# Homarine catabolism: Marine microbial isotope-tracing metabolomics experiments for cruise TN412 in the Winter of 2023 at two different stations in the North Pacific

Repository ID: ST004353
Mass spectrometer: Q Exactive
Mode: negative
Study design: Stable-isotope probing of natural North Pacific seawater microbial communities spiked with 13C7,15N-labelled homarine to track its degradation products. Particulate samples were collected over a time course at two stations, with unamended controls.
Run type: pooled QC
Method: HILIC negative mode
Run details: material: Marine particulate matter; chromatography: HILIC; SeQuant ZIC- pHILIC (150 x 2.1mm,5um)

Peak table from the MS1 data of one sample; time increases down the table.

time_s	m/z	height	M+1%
600	164.082	7.0e4	-
600	61.027	6.5e4	-
600	112.039	5.4e4	-
602	94.924	3.6e5	-
602	214.783	9.0e4	-
602	198.924	5.6e4	-
602	200.889	5.2e4	-
602	218.778	4.5e4	-
602	112.998	4.5e4	-
603	152.995	2.1e5	-
603	198.892	6.0e4	-
603	212.786	4.4e4	-
604	95.979	1.4e5	-
604	107.037	6.4e4	-
605	141.066	5.9e4	-
605	169.051	5.2e4	-
606	253.093	2.6e5	-
606	169.833	5.3e4	-
607	76.987	1.4e5	-
607	216.780	7.4e4	-
607	195.811	6.0e4	-
608	136.891	1.8e5	-
608	135.894	8.0e4	-
608	180.066	5.9e4	-
608	61.017	3.7e5	-
608	289.070	2.8e5	-
608	291.067	8.3e4	-
609	168.836	2.0e5	-
609	172.830	1.7e5	-
609	174.828	7.0e4	-
610	61.017	2.3e5	-
610	119.946	6.5e4	-
610	211.912	5.5e4	-
611	197.808	1.1e5	-
611	132.867	9.7e4	-
613	116.034	4.5e4	-
613	119.048	4.4e4	-
614	170.833	3.3e5	-
614	215.033	2.3e5	-
614	187.097	1.8e5	-
614	217.030	8.5e4	-
614	134.864	4.8e4	-
615	182.930	1.4e5	-
616	210.931	1.4e5	-
616	76.958	1.2e5	-
616	214.957	5.3e4	-
616	149.054	5.1e4	-
616	172.070	4.7e4	-
617	162.838	7.7e4	-
617	79.956	6.3e4	-
617	184.927	5.5e4	-
617	212.839	5.2e4	-
617	162.842	4.7e4	-
618	159.905	2.0e5	-
618	212.960	1.3e5	-
618	286.912	8.2e4	-
618	117.020	6.0e4	-
618	76.003	4.7e4	-
618	186.043	4.7e4	-
619	131.889	3.3e5	-
619	96.921	2.7e5	-
619	248.925	8.0e4	-
619	115.039	4.7e4	-
619	150.055	4.7e4	-
619	250.922	7.2e4	-
619	138.019	5.6e4	-
620	208.934	3.7e5	-
620	136.877	1.7e5	-
620	214.945	1.1e5	-
620	140.872	6.4e4	-
621	212.948	2.4e5	-
622	330.919	1.1e5	27
622	384.719	4.9e4	-
622	258.921	4.5e4	-
623	138.874	1.8e5	-
623	210.842	9.5e4	-
624	74.961	2.6e5	-
624	312.909	7.8e4	-
624	326.760	7.3e4	-
624	328.757	7.2e4	-
624	170.996	6.9e4	-
624	272.796	5.6e4	-
624	174.839	5.1e4	-
625	96.921	4.4e5	-
625	266.804	1.1e5	-
626	152.883	1.9e5	-
626	232.925	7.6e4	-
626	171.138	4.5e4	-
626	188.847	4.4e4	-
627	177.040	3.7e5	9
627	150.886	1.8e5	-
628	87.008	1.4e5	-
628	143.045	1.0e5	-
628	105.018	6.9e4	-
629	76.987	1.2e5	-
629	198.954	5.2e4	-
630	268.801	2.0e5	-
630	270.798	1.5e5	-
630	154.880	6.6e4	-
630	155.011	5.2e4	-
631	96.921	4.6e5	-
631	199.037	1.1e5	-
631	112.998	5.0e4	-
632	208.845	6.9e4	-
633	196.064	7.9e4	-
635	80.916	2.9e5	-
635	143.035	4.7e4	-
635	262.784	4.5e4	-
636	105.045	2.2e5	-
636	66.009	2.0e5	-
636	93.008	2.0e5	-
636	110.043	4.7e4	-
636	158.072	4.5e4	-
637	214.080	5.8e4	-
638	61.001	1.8e5	-
639	61.017	1.5e5	-
640	246.057	2.2e5	-
640	164.038	5.5e4	-
640	195.044	4.6e4	-
641	96.921	4.5e5	-
643	215.010	5.2e4	-
645	290.073	2.2e5	15
646	214.081	6.3e4	-
647	91.029	4.9e5	-
647	66.009	2.7e5	-
647	110.035	2.5e5	-
647	107.024	2.4e5	-
647	108.019	1.5e5	-
647	149.046	1.4e5	-
647	69.008	1.4e5	-
647	80.024	1.1e5	-
647	104.024	1.0e5	-
647	161.046	9.1e4	-
647	96.008	7.8e4	-
647	137.046	7.3e4	-
647	120.019	7.0e4	-
647	138.030	6.9e4	-
647	185.083	6.6e4	-
647	100.003	4.9e4	-
647	147.030	4.7e4	-
647	186.043	4.6e4	-
648	172.028	1.0e5	-
648	179.057	4.7e4	-
649	253.093	2.6e5	-
649	327.120	5.6e4	-
650	167.013	1.2e5	-
652	217.048	3.7e5	12
652	160.841	1.1e5	-
652	162.838	8.7e4	-
652	181.071	7.8e4	-
652	117.018	5.9e4	-
653	61.017	1.7e5	-
654	132.056	4.9e5	-
654	91.029	3.2e5	-
655	167.020	7.6e4	-
657	76.987	6.6e4	-
659	303.002	5.1e4	-
660	142.972	1.6e5	-
660	248.053	1.3e5	-
661	91.029	3.2e5	-
661	338.966	1.6e5	23
661	302.990	8.0e4	-
661	165.040	5.8e4	-
663	184.007	2.0e5	-
664	167.078	1.6e5	-
664	203.056	7.6e4	-
665	193.979	1.4e5	-
667	107.036	3.8e5	-
667	91.029	1.8e5	-
668	88.003	1.5e5	-
670	74.939	2.5e5	-
670	140.975	2.5e5	-
670	142.972	2.3e5	-
670	87.971	2.1e5	-
670	195.976	1.9e5	-
670	89.969	1.5e5	-
670	197.973	9.5e4	-
670	144.969	8.1e4	-
670	123.948	6.5e4	-
670	179.056	5.8e4	-
670	356.983	4.8e4	-
670	108.919	4.6e4	-
671	96.921	3.7e5	-
671	112.985	1.4e5	-
671	117.018	1.4e5	-
671	125.945	5.6e4	-
671	250.976	5.0e4	-
672	112.998	9.7e4	-
672	63.991	5.6e4	-
672	301.983	4.4e4	-
674	112.922	3.4e5	-
674	286.107	2.0e5	-
674	126.903	1.7e5	-
674	128.900	1.3e5	-
675	236.114	1.7e5	13
676	148.863	1.8e5	-
676	118.050	1.2e5	-
676	288.104	5.7e4	-
677	110.925	4.5e5	14
677	74.993	2.8e5	-
677	92.959	2.2e5	-
677	268.801	1.4e5	-
677	152.883	1.3e5	-
677	150.886	1.2e5	-
677	87.008	9.6e4	-
677	270.798	9.6e4	-
677	114.919	9.3e4	-
677	210.931	8.0e4	-
677	266.804	7.5e4	-
677	210.842	6.7e4	-
677	204.825	6.4e4	-
677	286.912	5.3e4	-
677	205.073	4.9e4	-
677	170.913	4.6e4	-
678	88.003	1.9e5	-
678	159.905	1.9e5	-
678	208.934	1.6e5	-
678	108.936	8.4e4	-
678	94.956	7.8e4	-
678	164.839	6.1e4	-
678	154.880	4.7e4	-
679	168.836	3.2e5	-
679	172.830	2.6e5	-
679	182.929	1.3e5	-
679	174.828	1.1e5	-
679	162.838	8.9e4	-
679	160.841	7.6e4	-
679	135.894	7.6e4	-
679	119.946	5.9e4	-
680	170.833	4.8e5	-
680	312.131	5.9e4	-
681	66.009	2.4e5	-
681	102.956	6.3e4	-
681	72.992	5.0e4	-
682	100.984	2.2e5	-
682	61.001	1.5e5	-
684	61.027	5.1e4	-
685	129.018	4.4e5	5
685	85.028	1.8e5	-
685	143.107	1.7e5	-
686	122.966	1.9e5	-
686	166.062	5.4e4	-
686	204.089	4.6e4	-
687	136.051	3.4e5	-
687	122.035	2.2e5	-
687	173.083	1.2e5	-
687	84.019	8.4e4	-
687	139.050	6.2e4	-
687	98.035	5.9e4	-
687	225.089	5.4e4	-
688	96.959	3.9e5	-
688	76.958	2.1e5	-
688	80.011	1.6e5	-
688	132.867	1.6e5	-
688	180.926	1.6e5	-
688	166.957	1.5e5	-
688	246.898	8.9e4	-
688	144.975	7.1e4	-
688	118.951	5.6e4	-
690	214.080	1.2e5	-
690	76.987	6.5e4	-
690	137.046	5.7e4	-
690	151.062	5.3e4	-
690	112.039	4.5e4	-
691	115.039	9.0e4	-
692	98.966	4.7e5	-
692	92.927	3.2e5	-
692	133.040	1.1e5	-
692	228.089	5.6e4	-
692	181.965	4.9e4	-
693	133.051	3.2e5	-
693	122.035	2.4e5	-
693	95.024	2.1e5	-
693	107.024	1.9e5	-
693	108.019	1.6e5	-
693	138.066	1.5e5	-
693	149.046	1.2e5	-
693	243.099	1.1e5	-
693	172.062	9.8e4	-
693	216.089	9.4e4	-
693	146.035	9.3e4	-
693	135.067	7.8e4	-
693	174.067	7.5e4	-
693	156.056	6.9e4	-
693	191.093	6.2e4	-
693	108.039	6.0e4	-
693	193.073	5.7e4	-
693	169.051	4.9e4	-
694	79.956	1.6e5	-
694	142.040	5.2e4	-
694	130.027	4.5e4	-
695	88.039	1.9e5	-
695	61.004	5.8e4	-
696	210.078	7.9e4	-
696	292.072	6.6e4	-
696	164.046	6.2e4	-
696	115.029	5.0e4	-
696	125.006	4.6e4	-
697	256.096	1.9e5	-
697	165.040	1.3e5	-
697	154.061	7.3e4	-
697	125.003	5.9e4	-
697	242.052	5.3e4	-
698	93.033	3.0e5	-
698	197.022	1.8e5	-
698	134.071	1.1e5	-
698	192.988	8.0e4	-
698	242.080	6.4e4	-
699	65.997	1.7e5	-
699	89.023	1.3e5	-
699	113.023	8.6e4	-
700	78.958	9.9e4	-
700	319.100	7.1e4	-
700	61.017	3.7e5	-
700	101.023	1.0e5	-
700	237.124	7.6e4	-
701	71.013	4.6e5	-
701	61.996	3.6e5	-
701	96.976	3.0e5	-
701	116.927	2.3e5	-
701	96.984	8.1e4	-
702	95.979	4.6e5	-
702	61.001	3.6e5	-
702	166.054	3.5e5	10
702	61.017	3.3e5	-
702	208.934	2.4e5	-
702	134.960	1.1e5	-
702	210.932	9.5e4	-
702	174.954	9.1e4	-
702	179.056	9.0e4	-
702	249.970	7.1e4	-
702	152.995	6.7e4	-
702	286.912	5.5e4	-
703	173.957	1.4e5	-
703	178.036	9.6e4	-
703	78.966	7.2e4	-
703	235.954	5.1e4	-
704	232.925	1.1e5	-
704	77.968	7.2e4	-
704	155.946	5.7e4	-
705	95.975	9.8e4	-
705	61.027	6.3e4	-
705	321.050	5.8e4	-
705	170.996	4.7e4	-
707	194.906	1.5e5	-
710	122.035	2.5e5	-
712	211.037	2.1e5	-
712	280.104	6.3e4	-
712	138.032	6.2e4	-
713	124.006	7.9e4	-
714	145.061	4.3e5	8
714	127.050	7.7e4	-
714	191.056	6.7e4	-
714	167.043	5.3e4	-
715	146.058	5.1e4	-
717	61.017	3.5e5	-
718	61.017	2.4e5	-
718	331.115	8.0e4	-
718	96.008	8.0e4	-
718	289.055	7.1e4	-
718	137.046	5.4e4	-
718	211.912	5.4e4	-
718	178.062	4.6e4	-
718	76.003	4.4e4	-
721	131.045	1.5e5	-
721	188.939	1.3e5	-
721	107.037	5.4e4	-
721	61.004	4.9e4	-
721	200.057	4.4e4	-
722	173.046	7.3e4	-
725	61.001	3.5e5	-
726	312.902	9.6e4	-
726	162.078	7.1e4	-
726	294.904	6.2e4	-
726	139.050	5.4e4	-
726	239.923	4.6e4	-
727	222.915	1.1e5	-
727	76.987	9.4e4	-
727	114.019	8.3e4	-
728	162.959	1.7e5	-
728	228.932	1.3e5	-
728	334.897	5.2e4	-
729	93.033	3.1e5	-
729	180.958	2.3e5	-
729	227.916	7.2e4	-
730	91.021	2.9e5	-
730	61.027	7.3e4	-
730	169.098	5.1e4	-
730	280.898	4.5e4	-
731	61.017	2.5e5	-
731	246.930	1.5e5	-
731	132.983	1.3e5	-
731	238.949	6.8e4	-
731	289.897	5.8e4	-
731	142.962	4.4e4	-
732	61.017	4.4e5	-
732	341.109	3.1e5	13
732	280.906	7.4e4	-
732	256.911	6.2e4	-
732	211.912	5.3e4	-
